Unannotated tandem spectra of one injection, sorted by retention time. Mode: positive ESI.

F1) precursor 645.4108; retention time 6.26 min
No.;Ion m/z;Abund
1;628.540;100
2;627.601;69
3;609.404;11
4;586.912;10
5;540.667;9
6;460.319;8
7;301.088;7
8;637.103;7
9;459.294;7
10;587.889;6
11;527.050;6
12;601.142;5
13;626.563;4
14;515.305;3
15;629.699;3
16;443.315;3
17;561.351;3
18;610.214;3

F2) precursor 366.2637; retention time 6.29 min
No.;Ion m/z;Abund
1;330.316;100
2;224.875;7
3;180.062;7
4;235.255;7
5;136.096;6
6;103.124;6
7;105.071;6
8;211.985;6
9;260.262;5
10;260.242;5

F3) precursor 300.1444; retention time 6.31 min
No.;Ion m/z;Abund
1;282.328;100
2;201.144;13
3;258.052;12
4;263.946;10
5;272.330;9
6;283.265;8
7;268.813;6
8;262.178;6
9;234.123;5
10;111.079;5
11;114.014;5

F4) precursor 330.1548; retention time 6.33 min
No.;Ion m/z;Abund
1;312.298;100
2;186.116;93
3;313.229;41
4;311.364;30
5;145.140;25
6;270.137;20
7;294.046;18
8;284.216;18
9;321.863;17
10;274.216;17
11;230.261;16
12;243.202;14
13;258.088;14
14;185.179;13
15;287.349;12
16;227.184;12
17;297.297;10
18;288.226;9

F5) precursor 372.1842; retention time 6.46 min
No.;Ion m/z;Abund
1;354.400;100
2;356.174;52
3;355.290;31
4;312.370;10
5;186.180;7
6;283.327;7
7;357.428;5
8;242.054;5
9;313.934;4
10;320.221;4
11;297.354;4
12;332.248;4
13;285.327;4
14;184.208;3
15;159.117;3
16;363.768;3
17;336.144;3
18;133.161;3

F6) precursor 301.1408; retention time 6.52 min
No.;Ion m/z;Abund
1;301.143;100
2;223.112;9
3;165.978;3

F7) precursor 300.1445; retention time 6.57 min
No.;Ion m/z;Abund
1;254.226;100
2;257.209;42
3;205.096;41
4;233.022;39
5;264.293;37
6;238.238;33
7;240.875;21
8;242.019;18
9;258.105;17
10;83.010;15
11;189.210;15
12;129.153;14
13;188.180;13
14;259.005;12
15;234.226;11
16;172.181;11
17;200.886;10
18;212.255;9

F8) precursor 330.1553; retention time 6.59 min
No.;Ion m/z;Abund
1;330.157;100
2;186.059;6
3;145.105;4
4;268.264;3
5;269.268;2
6;258.098;1

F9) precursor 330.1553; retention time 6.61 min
No.;Ion m/z;Abund
1;268.296;100
2;269.258;41
3;186.062;10
4;312.239;8
5;270.147;5
6;313.278;4
7;288.864;3
8;145.134;3
9;258.180;2
10;294.068;2

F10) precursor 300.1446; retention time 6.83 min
No.;Ion m/z;Abund
1;282.295;100
2;244.204;8
3;237.256;6
4;240.188;6
5;241.034;5
6;187.188;4
7;257.022;3
8;198.184;2

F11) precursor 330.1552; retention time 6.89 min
No.;Ion m/z;Abund
1;330.157;100
2;186.059;7
3;145.105;4
4;258.098;1

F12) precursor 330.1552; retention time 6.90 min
No.;Ion m/z;Abund
1;311.383;100
2;312.346;91
3;186.138;81
4;187.137;60
5;268.338;51
6;270.286;45
7;313.193;41
8;288.216;23
9;145.145;21
10;294.129;21
11;73.102;18
12;296.122;15
13;183.065;13
14;284.334;12
15;257.957;12
16;302.071;11
17;243.274;8
18;208.204;8

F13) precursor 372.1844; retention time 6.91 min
No.;Ion m/z;Abund
1;372.185;100
2;354.338;1
3;186.058;1
4;324.327;1
5;255.232;1

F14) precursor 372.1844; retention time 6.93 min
No.;Ion m/z;Abund
1;354.373;100
2;355.317;24
3;353.381;16
4;255.264;10
5;260.131;9
6;186.087;8
7;231.251;7
8;356.179;6
9;229.194;6
10;283.344;6
11;336.354;5
12;334.295;4
13;298.334;4
14;337.348;4
15;221.173;4
16;329.346;3
17;356.993;3
18;129.036;3

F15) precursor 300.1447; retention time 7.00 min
No.;Ion m/z;Abund
1;282.196;100
2;283.175;23
3;268.333;15
4;254.284;12
5;264.286;11
6;253.192;7
7;100.016;4
8;124.054;4
9;277.001;4
10;195.214;3
11;212.251;3
12;258.162;3
13;239.086;3
14;216.256;2
15;269.187;2
16;255.251;2
17;159.122;2

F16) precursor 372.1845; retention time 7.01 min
No.;Ion m/z;Abund
1;372.185;100
2;354.338;1
3;324.327;1
4;186.059;1

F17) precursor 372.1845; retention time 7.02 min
No.;Ion m/z;Abund
1;354.411;100
2;355.348;23
3;314.254;11
4;336.229;9
5;312.328;9
6;356.197;8
7;260.250;8
8;329.397;5
9;228.223;5
10;283.330;5
11;229.226;5
12;286.211;4
13;340.242;4
14;300.329;4
15;265.256;4
16;267.241;3
17;327.295;3
18;258.243;3

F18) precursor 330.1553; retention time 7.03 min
No.;Ion m/z;Abund
1;330.157;100
2;186.059;6
3;145.105;4
4;258.099;1

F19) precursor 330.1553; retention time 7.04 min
No.;Ion m/z;Abund
1;312.351;100
2;185.995;67
3;311.353;65
4;313.211;62
5;268.324;59
6;272.217;29
7;145.097;24
8;258.134;24
9;270.133;24
10;294.137;19
11;187.107;17
12;269.180;17
13;253.245;14
14;321.205;13
15;214.219;11
16;199.250;11
17;168.009;9
18;237.224;9

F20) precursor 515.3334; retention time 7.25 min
No.;Ion m/z;Abund
1;295.173;100
2;277.162;22
3;135.081;12
4;515.341;4

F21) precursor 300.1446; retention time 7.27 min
No.;Ion m/z;Abund
1;282.300;100
2;283.221;58
3;240.233;23
4;109.041;13
5;281.276;13
6;240.941;11
7;242.098;9
8;212.195;9
9;106.092;8
10;239.002;7
11;272.199;7
12;95.123;6
13;193.078;5
14;200.151;5
15;91.087;5
16;255.266;5
17;265.097;4
18;172.223;4

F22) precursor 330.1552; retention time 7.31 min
No.;Ion m/z;Abund
1;330.156;100
2;186.058;7
3;145.105;4
4;258.098;1

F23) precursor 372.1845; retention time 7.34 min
No.;Ion m/z;Abund
1;354.349;100
2;355.230;21
3;283.221;13
4;312.295;9
5;300.217;4
6;186.144;4
7;228.187;4
8;356.118;4
9;88.016;3
10;311.330;3
11;118.059;3
12;328.362;2
13;122.057;2
14;248.895;2
15;229.107;2
16;267.295;2
17;280.284;2

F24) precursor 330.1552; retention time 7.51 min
No.;Ion m/z;Abund
1;330.157;100
2;186.059;6
3;145.105;4
4;258.098;1

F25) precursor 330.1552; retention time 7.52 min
No.;Ion m/z;Abund
1;312.324;100
2;186.057;75
3;311.353;38
4;258.185;30
5;313.333;30
6;145.140;19
7;298.221;14
8;284.342;14
9;270.199;13
10;294.024;13
11;272.078;12
12;131.059;10
13;288.234;8
14;268.283;7
15;106.062;6
16;153.148;5
17;117.082;5
18;237.213;5

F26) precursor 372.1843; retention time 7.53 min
No.;Ion m/z;Abund
1;372.184;100
2;324.327;3
3;354.338;3
4;122.082;1
5;186.058;1
6;283.264;1

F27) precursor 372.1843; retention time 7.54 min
No.;Ion m/z;Abund
1;354.377;100
2;356.136;43
3;355.157;20
4;283.315;11
5;336.238;5
6;312.311;5
7;314.263;5
8;326.404;4
9;186.127;4
10;229.149;4
11;288.218;3
12;259.217;2
13;122.134;2
14;267.287;2

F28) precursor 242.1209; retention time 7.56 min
No.;Ion m/z;Abund
1;224.169;100
2;225.157;72
3;181.882;29
4;207.206;26
5;200.056;25
6;158.200;9
7;206.144;9
8;109.133;8
9;186.172;8
10;205.190;7
11;123.098;7
12;163.190;5
13;172.131;4
14;197.994;3
15;203.953;3
16;185.091;3
17;136.905;3
18;148.002;3

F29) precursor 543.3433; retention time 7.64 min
No.;Ion m/z;Abund
1;485.591;100
2;525.359;100
3;484.799;62
4;526.484;44
5;505.578;35
6;500.516;34
7;403.153;31
8;456.468;28
9;357.224;25
10;215.089;24
11;424.948;22
12;285.156;20
13;297.355;20
14;413.414;19
15;455.411;18
16;534.897;16
17;483.398;16
18;409.271;16

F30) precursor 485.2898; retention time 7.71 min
No.;Ion m/z;Abund
1;133.083;100
2;351.226;35
3;333.214;15
4;169.068;15
5;147.043;11
6;335.225;9
7;187.102;7
8;467.361;6
9;359.251;5
10;151.070;4
11;243.150;4
12;285.149;4
13;279.157;4
14;139.047;4
15;303.220;4
16;153.083;4
17;315.188;3
18;123.060;3

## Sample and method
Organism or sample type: Homo sapiens
Mass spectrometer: LTQ Orbitrap Velos
Study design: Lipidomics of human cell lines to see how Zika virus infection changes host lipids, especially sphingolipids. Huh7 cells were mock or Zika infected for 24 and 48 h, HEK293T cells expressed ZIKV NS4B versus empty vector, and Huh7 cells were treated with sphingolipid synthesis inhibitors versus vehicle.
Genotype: empty vector control
Strain: HEK293T cell line
Method: positive ion mode lipidomics, LC-MS/MS
Material: cultured cells (lipid extract)
Data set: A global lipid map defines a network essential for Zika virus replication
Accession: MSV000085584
